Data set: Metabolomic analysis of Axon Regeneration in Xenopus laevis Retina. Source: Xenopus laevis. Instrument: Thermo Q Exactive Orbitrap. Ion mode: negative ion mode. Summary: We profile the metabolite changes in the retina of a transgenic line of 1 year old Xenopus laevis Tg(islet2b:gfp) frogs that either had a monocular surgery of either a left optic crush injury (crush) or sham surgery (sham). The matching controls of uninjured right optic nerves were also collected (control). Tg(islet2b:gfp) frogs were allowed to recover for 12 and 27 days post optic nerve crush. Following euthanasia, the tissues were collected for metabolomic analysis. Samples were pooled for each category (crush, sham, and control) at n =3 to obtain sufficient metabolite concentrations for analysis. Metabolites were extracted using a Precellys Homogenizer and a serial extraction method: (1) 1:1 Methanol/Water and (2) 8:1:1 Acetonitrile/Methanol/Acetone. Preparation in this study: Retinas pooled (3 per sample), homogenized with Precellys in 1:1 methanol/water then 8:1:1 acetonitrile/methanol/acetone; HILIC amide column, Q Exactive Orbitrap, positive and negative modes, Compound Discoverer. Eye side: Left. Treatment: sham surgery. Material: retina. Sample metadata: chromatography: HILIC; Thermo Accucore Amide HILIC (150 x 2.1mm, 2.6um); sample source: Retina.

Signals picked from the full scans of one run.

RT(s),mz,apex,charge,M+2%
203,114.0163,6.7e5,-,-
204,80.9736,4.2e6,-,-
207,218.0932,8.0e6,-,-
208,105.0181,6.1e5,-,-
211,91.0024,5.4e8,-,-
213,91.0040,3.4e6,-,-
214,218.0932,1.0e7,-,-
214,137.0082,1.2e6,-,-
214,90.9938,9.2e5,-,-
214,235.0835,7.7e5,1,-
214,172.0833,5.4e5,-,-
215,112.9844,6.5e6,-,-
215,132.8668,4.8e6,-,-
215,286.0812,2.8e6,1,-
215,186.1031,1.6e6,-,-
215,210.0613,5.5e5,-,-
216,91.0024,5.7e8,1,-
216,201.8016,8.8e5,-,-
218,91.0112,7.6e5,-,-
222,105.0181,1.3e6,1,-
222,255.8222,6.5e5,-,-
224,91.0024,5.8e8,1,-
224,208.0643,2.0e6,-,-
224,137.0082,1.1e6,-,-
224,160.8414,1.1e6,-,-
224,257.8193,7.2e5,-,-
225,91.0023,5.9e8,1,-
225,197.8074,8.9e6,-,-
225,195.8104,7.4e6,-,-
225,199.8045,4.3e6,-,-
225,134.8639,2.8e6,-,-
225,105.0181,1.5e6,-,-
225,256.0496,8.7e5,-,-
225,173.0844,8.6e5,-,-
225,172.0911,5.8e5,-,-
227,91.0254,5.4e5,-,-
229,134.8639,5.5e6,-,-
230,91.0024,5.8e8,-,-
231,221.8002,2.1e6,-,-
231,187.8604,8.2e5,-,-
232,91.0024,5.7e8,-,-
233,132.8668,2.1e7,-,-
233,134.8639,1.2e7,-,-
233,218.0932,1.1e7,1,-
233,134.8646,7.5e6,-,-
233,190.9279,6.9e6,1,5
233,136.8621,5.7e6,-,-
233,223.7982,4.5e6,-,-
233,225.7955,2.7e6,-,-
233,137.0082,1.6e6,-,-
233,146.9377,1.4e6,-,-
233,235.9260,1.2e6,1,-
233,155.8733,1.2e6,-,-
233,123.9010,1.0e6,-,-
233,189.9310,9.4e5,-,-
233,227.7935,5.4e5,-,-
233,125.8992,5.4e5,-,-
233,176.8167,5.1e5,-,-
233,178.8148,4.8e5,-,-
233,172.0911,4.5e5,-,-
235,91.0024,5.2e8,1,-
236,82.9706,1.3e6,-,-
236,89.0232,6.1e5,-,-
238,91.0024,6.4e8,1,-
238,134.8640,1.2e7,-,-
238,190.9279,5.2e6,-,-
239,172.0872,8.8e7,1,-
239,92.0059,1.3e7,-,-
239,136.8610,2.0e6,-,-
239,186.1031,1.9e6,-,-
239,214.1346,1.7e6,-,-
239,200.1189,1.6e6,1,-
239,138.8592,9.2e5,-,-
239,165.0004,6.3e5,-,-
239,157.8716,6.3e5,-,-
239,189.8575,5.7e5,-,-
240,134.8645,6.0e6,-,-
240,162.8383,2.3e6,-,-
240,235.0835,8.9e5,1,-
241,172.0832,5.2e5,-,-
241,90.9966,5.0e5,-,-
245,112.9845,7.2e6,-,-
245,286.0812,2.8e6,1,-
245,160.8412,2.8e6,-,-
245,162.8383,2.2e6,-,-
245,214.1346,1.4e6,-,-
245,200.1189,1.4e6,-,-
245,173.0844,8.9e5,-,-
245,193.8150,5.3e5,-,-
247,91.0024,6.3e8,1,1
247,89.0232,6.5e5,-,-
249,91.0115,7.0e5,-,-
249,90.9935,6.5e5,-,-
251,172.0840,4.5e5,-,-
252,91.0024,5.6e8,-,-
253,135.0748,5.4e5,-,-
255,91.0024,5.8e8,-,-
255,82.9707,1.2e6,-,-
257,91.0024,5.7e8,1,-
257,134.8639,3.5e6,-,-
257,255.8222,1.6e6,-,-
257,82.9529,7.5e5,-,-
257,205.8393,5.7e5,-,-
257,190.9279,4.5e5,-,-
259,257.8193,1.5e6,-,-
260,91.0024,6.5e8,1,-
260,82.9707,1.2e6,-,-
261,128.9585,4.6e5,-,-
262,105.0181,2.8e6,-,-
263,91.0024,5.8e8,-,-
263,197.8074,1.7e7,1,48
263,195.8104,1.2e7,1,-
263,218.0932,7.2e6,-,-
263,160.8412,3.2e6,-,-
263,208.0643,2.5e6,1,31
263,201.8016,1.6e6,-,-
263,256.0496,1.1e6,1,33
263,193.8150,7.7e5,-,-
263,82.9529,7.0e5,-,-
263,173.0844,6.7e5,-,-
263,259.8164,5.5e5,-,-
263,207.8363,5.4e5,-,-
267,190.9279,2.0e7,1,4
267,132.8668,1.8e7,-,-
267,146.9377,4.2e6,1,-
267,235.9260,2.8e6,-,-
267,187.9282,1.1e6,-,-
267,170.8701,8.4e5,-,-
267,336.8591,7.8e5,-,-
267,180.8990,7.5e5,-,-
267,231.9315,6.2e5,-,-
267,249.9419,6.0e5,-,-
267,90.9941,5.7e5,-,-
267,172.8672,5.3e5,-,-
268,134.8639,1.3e7,-,-
268,189.9310,2.0e6,-,-
268,138.8592,1.1e6,-,-
268,188.9326,1.0e6,-,-
268,123.9010,9.5e5,-,-
268,204.9437,9.3e5,-,-
269,91.0024,6.3e8,1,-
270,91.0024,6.3e8,1,-
270,160.8412,5.0e6,-,-
270,162.8383,4.8e6,-,-
270,195.8103,1.5e6,-,-
270,137.0082,1.4e6,-,-
270,145.0497,5.1e5,-,-
271,158.9903,4.5e5,-,-
272,80.9736,5.0e6,-,-
272,221.8003,2.4e6,-,-
272,223.7984,2.2e6,1,56
272,138.8592,1.1e6,-,-
272,187.8608,8.3e5,-,-
272,90.9869,5.0e5,-,-
272,230.7662,4.5e5,-,-
272,165.0004,4.5e5,-,-
274,91.0024,7.0e8,1,-
274,135.0748,6.0e5,-,-
275,91.0024,6.8e8,1,-
276,132.8668,2.7e7,-,-
276,134.8647,1.3e7,-,-
276,136.8621,6.9e6,-,-
276,136.8610,2.4e6,-,-
276,189.9310,1.5e6,1,-
276,138.8592,1.1e6,-,-
277,157.8716,5.8e5,-,-
277,158.9777,5.5e5,-,-
278,105.0181,3.2e6,1,-
278,187.8604,1.5e6,-,-
278,155.8733,1.4e6,-,-
278,189.8575,8.6e5,-,-
279,172.0873,5.6e7,-,-
279,160.8412,9.2e6,-,-
279,162.8383,8.7e6,-,-
279,195.8104,7.2e6,-,-
279,218.0932,6.5e6,-,-
279,164.8354,2.6e6,1,9
279,189.9310,1.7e6,-,-
279,286.0812,1.2e6,-,-
279,186.1031,1.0e6,-,-
279,82.9529,7.5e5,-,-
279,158.8459,6.8e5,-,-
281,162.8384,3.3e6,-,-
282,91.0024,7.1e8,1,1
282,82.9707,1.5e6,-,-
283,132.8668,3.8e6,-,-
283,89.0232,6.3e5,-,-
283,75.0075,5.7e5,-,-
283,88.0027,5.2e5,-,-
285,91.0024,6.3e8,1,1
285,195.8104,1.0e7,1,-
285,201.8016,1.5e6,-,-
285,256.0496,1.1e6,1,29
285,193.8150,7.7e5,-,-
286,208.0643,2.3e6,1,33
286,160.8412,2.2e6,-,-
286,161.8414,5.3e5,-,-
286,84.0078,4.6e5,-,-
287,91.0023,7.0e8,1,1
287,167.8359,2.6e6,-,-
